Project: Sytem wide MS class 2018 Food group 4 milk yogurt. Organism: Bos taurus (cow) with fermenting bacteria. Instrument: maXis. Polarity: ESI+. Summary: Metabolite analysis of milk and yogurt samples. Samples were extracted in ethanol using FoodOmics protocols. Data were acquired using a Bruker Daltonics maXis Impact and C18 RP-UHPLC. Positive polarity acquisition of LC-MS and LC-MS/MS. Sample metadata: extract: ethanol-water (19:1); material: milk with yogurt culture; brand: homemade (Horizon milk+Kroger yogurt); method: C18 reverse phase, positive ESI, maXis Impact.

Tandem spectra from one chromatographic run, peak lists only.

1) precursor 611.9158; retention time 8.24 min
89.059|44,
102.069|22,
133.085|100,
144.076|24,
166.090|40,
177.112|78,
221.137|40,
289.163|20,
333.189|31,
377.217|50

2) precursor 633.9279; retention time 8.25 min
89.059|100,
144.081|44,
166.092|76,
177.108|49,
333.191|52,
377.213|54

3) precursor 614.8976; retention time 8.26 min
89.059|5,
133.086|11,
166.093|5,
177.110|6,
333.188|5,
377.214|4,
614.896|100

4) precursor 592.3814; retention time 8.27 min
89.062|3,
133.085|5,
144.079|4,
177.111|4,
333.186|2,
377.217|3,
419.233|2,
569.308|2,
592.379|100

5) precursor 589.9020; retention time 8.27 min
89.060|15,
133.085|56,
144.079|20,
177.111|39,
221.143|14,
377.217|23,
587.550|100

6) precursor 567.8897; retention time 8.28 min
89.061|32,
133.085|100,
144.075|58,
177.112|42,
188.100|33,
282.278|87,
310.309|67,
327.341|31,
333.189|33,
377.213|42

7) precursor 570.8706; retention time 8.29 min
89.061|7,
133.086|9,
177.115|6,
334.194|4,
570.868|100

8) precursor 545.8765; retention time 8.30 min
133.086|100,
135.001|38,
166.091|39,
177.112|44,
333.189|42,
377.212|60

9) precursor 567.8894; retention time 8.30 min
80.055|26,
281.296|30,
282.276|100,
283.285|33,
299.299|27,
310.308|81,
311.315|44,
327.334|48,
333.188|29

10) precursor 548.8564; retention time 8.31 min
144.075|7,
377.213|10,
548.854|100

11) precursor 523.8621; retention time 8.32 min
89.064|61,
133.085|100,
177.109|59

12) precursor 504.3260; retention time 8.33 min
89.059|5,
133.089|7,
177.109|11,
377.218|6,
502.377|5,
504.328|100

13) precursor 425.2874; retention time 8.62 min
365.107|13,
425.288|100

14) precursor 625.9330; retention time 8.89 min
331.950|4,
393.969|3,
477.985|4,
478.988|5,
540.002|4,
541.011|7,
559.017|4,
622.030|23,
623.034|100,
624.036|14

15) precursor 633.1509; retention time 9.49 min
223.061|2,
225.042|4,
287.010|2,
299.061|3,
300.061|4,
301.064|4,
355.072|7,
357.065|8,
358.068|2,
633.151|100

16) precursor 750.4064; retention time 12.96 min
295.896|8,
317.883|8,
365.104|5,
633.850|5,
709.381|100,
710.386|51,
711.379|54,
712.383|22

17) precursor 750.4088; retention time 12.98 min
152.964|5,
295.894|4,
317.874|9,
365.106|8,
386.963|5,
693.356|5,
709.381|100,
710.383|51,
711.377|50,
712.382|20

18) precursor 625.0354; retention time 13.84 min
393.970|2,
413.977|2,
455.986|2,
475.994|2,
477.989|4,
540.005|12,
541.008|2,
558.015|4,
622.029|100,
623.032|17

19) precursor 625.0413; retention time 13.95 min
393.971|3,
413.976|2,
455.989|2,
475.994|3,
477.990|4,
540.006|12,
541.010|2,
558.016|5,
622.029|100,
623.032|18
